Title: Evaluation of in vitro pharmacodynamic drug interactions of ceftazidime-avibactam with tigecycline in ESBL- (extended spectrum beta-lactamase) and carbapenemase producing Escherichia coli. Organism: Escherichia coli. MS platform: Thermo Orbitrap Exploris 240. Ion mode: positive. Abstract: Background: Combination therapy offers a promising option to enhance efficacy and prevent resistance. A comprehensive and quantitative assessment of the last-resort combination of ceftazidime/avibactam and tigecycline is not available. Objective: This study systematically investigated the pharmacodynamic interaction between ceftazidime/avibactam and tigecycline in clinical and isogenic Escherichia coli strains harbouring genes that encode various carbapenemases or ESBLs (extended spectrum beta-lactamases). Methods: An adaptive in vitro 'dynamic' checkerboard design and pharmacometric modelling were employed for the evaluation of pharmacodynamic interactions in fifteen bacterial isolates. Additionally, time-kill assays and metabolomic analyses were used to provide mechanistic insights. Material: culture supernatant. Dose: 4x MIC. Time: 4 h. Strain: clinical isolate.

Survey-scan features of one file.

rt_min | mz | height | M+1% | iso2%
6.94 | 717.4016 | 6.2e6 | 31 | -
6.94 | 143.1176 | 3.1e6 | 8 | -
6.94 | 700.3861 | 1.9e6 | 32 | -
6.94 | 195.0874 | 1.8e6 | - | -
6.94 | 739.3837 | 1.2e6 | - | -
6.94 | 312.1662 | 1.0e6 | - | -
6.94 | 68.0493 | 7.6e5 | - | -
6.94 | 412.2184 | 6.4e5 | - | -
6.94 | 440.2137 | 5.5e5 | - | -
6.94 | 400.2549 | 5.1e5 | - | -
6.95 | 380.1787 | 5.1e6 | 17 | -
6.95 | 715.3854 | 4.5e6 | 40 | -
6.95 | 396.1527 | 1.5e6 | - | -
6.95 | 744.4119 | 1.3e6 | 48 | -
6.95 | 515.2815 | 9.1e5 | - | -
6.95 | 359.1939 | 6.2e5 | - | -
6.97 | 346.1968 | 2.0e6 | 22 | -
6.97 | 570.3122 | 1.4e6 | - | -
6.97 | 116.0610 | 1.1e6 | - | -
6.97 | 271.1285 | 9.3e5 | - | -
6.97 | 304.1321 | 6.5e5 | - | -
6.98 | 409.2053 | 1.8e6 | 18 | -
6.98 | 503.2705 | 8.2e5 | - | -
6.98 | 286.1757 | 5.9e5 | - | -
6.98 | 497.3075 | 5.4e5 | - | -
7.00 | 240.1340 | 1.9e6 | - | -
7.00 | 442.1967 | 1.3e6 | - | -
7.01 | 187.1075 | 3.1e6 | 12 | -
7.01 | 366.1767 | 1.9e6 | 18 | -
7.01 | 275.1234 | 1.7e6 | - | -
7.01 | 451.2183 | 1.1e6 | - | -
7.03 | 513.2370 | 8.4e5 | - | -
7.03 | 469.2036 | 6.1e5 | - | -
7.03 | 103.0388 | 5.0e5 | - | -
7.05 | 495.2444 | 2.0e6 | 29 | -
7.05 | 116.0878 | 1.1e6 | - | -
7.06 | 71.0684 | 2.2e6 | - | -
7.06 | 400.2187 | 1.6e6 | 20 | 106
7.06 | 599.3389 | 1.4e6 | - | -
7.06 | 507.2443 | 1.4e6 | - | -
7.06 | 491.2528 | 9.6e5 | 22 | -
7.06 | 177.1020 | 8.2e5 | - | -
7.06 | 229.1427 | 6.5e5 | - | -
7.06 | 301.1191 | 5.4e5 | - | -
7.06 | 425.1793 | 5.4e5 | 33 | -
7.08 | 281.1604 | 2.3e6 | 14 | -
7.08 | 509.2601 | 8.1e5 | 42 | -
7.08 | 374.1918 | 5.1e5 | - | -
7.09 | 378.1690 | 2.2e6 | 23 | -
7.09 | 246.1446 | 8.6e5 | - | -
7.11 | 382.1969 | 2.5e6 | 21 | -
7.11 | 71.0683 | 1.6e6 | - | -
7.11 | 267.1337 | 1.1e6 | 18 | -
7.11 | 146.0599 | 7.3e5 | - | -
7.11 | 245.1493 | 6.2e5 | - | -
7.11 | 446.1892 | 5.8e5 | 24 | -
7.11 | 317.1816 | 5.2e5 | - | -
7.11 | 429.2342 | 5.0e5 | - | -
7.12 | 302.1820 | 9.6e5 | 20 | -
7.12 | 417.1800 | 8.6e5 | 35 | -
7.12 | 566.2925 | 8.4e5 | 31 | -
7.12 | 459.2556 | 5.5e5 | - | -
7.12 | 256.1653 | 5.1e5 | - | -
7.14 | 470.2605 | 8.8e5 | - | -
7.14 | 339.1659 | 5.8e5 | - | -
7.14 | 310.1757 | 5.0e5 | - | -
7.14 | 353.1817 | 4.9e5 | - | -
7.15 | 399.2346 | 3.9e6 | 20 | 6
7.15 | 221.0952 | 3.2e6 | 12 | -
7.15 | 217.1181 | 1.6e6 | - | -
7.15 | 477.2372 | 1.0e6 | 19 | -
7.15 | 334.1969 | 6.4e5 | - | -
7.15 | 571.3440 | 5.2e5 | - | -
7.17 | 272.1966 | 5.8e6 | 15 | -
7.17 | 496.2871 | 1.6e6 | 26 | -
7.17 | 463.2157 | 1.1e6 | 20 | -
7.17 | 489.2548 | 8.0e5 | 36 | -
7.18 | 513.2813 | 3.6e6 | 33 | 5
7.18 | 358.1605 | 1.5e6 | 17 | -
7.18 | 230.0922 | 1.0e6 | - | -
7.18 | 321.1682 | 8.3e5 | - | -
7.18 | 356.1448 | 7.4e5 | - | -
7.18 | 394.1970 | 5.5e5 | - | -
7.20 | 313.1212 | 1.0e6 | 17 | -
7.22 | 523.2390 | 9.8e5 | - | -
7.22 | 219.1251 | 7.6e5 | - | -
7.22 | 171.1126 | 6.4e5 | - | -
7.22 | 665.3494 | 5.6e5 | 26 | -
7.23 | 70.0638 | 3.2e6 | - | -
7.23 | 280.1312 | 2.3e6 | - | -
7.23 | 301.1152 | 9.4e5 | - | -
7.23 | 69.7839 | 7.3e5 | - | -
7.25 | 557.2596 | 5.3e6 | 26 | 7
7.25 | 220.1307 | 8.8e5 | - | -
7.25 | 622.3073 | 6.1e5 | - | -
7.25 | 60.0432 | 5.0e5 | - | -
7.25 | 60.0442 | 5.0e5 | - | -
7.26 | 568.2966 | 7.4e5 | 34 | -
7.26 | 607.3074 | 6.8e5 | - | -
7.28 | 329.1815 | 5.5e6 | 16 | -
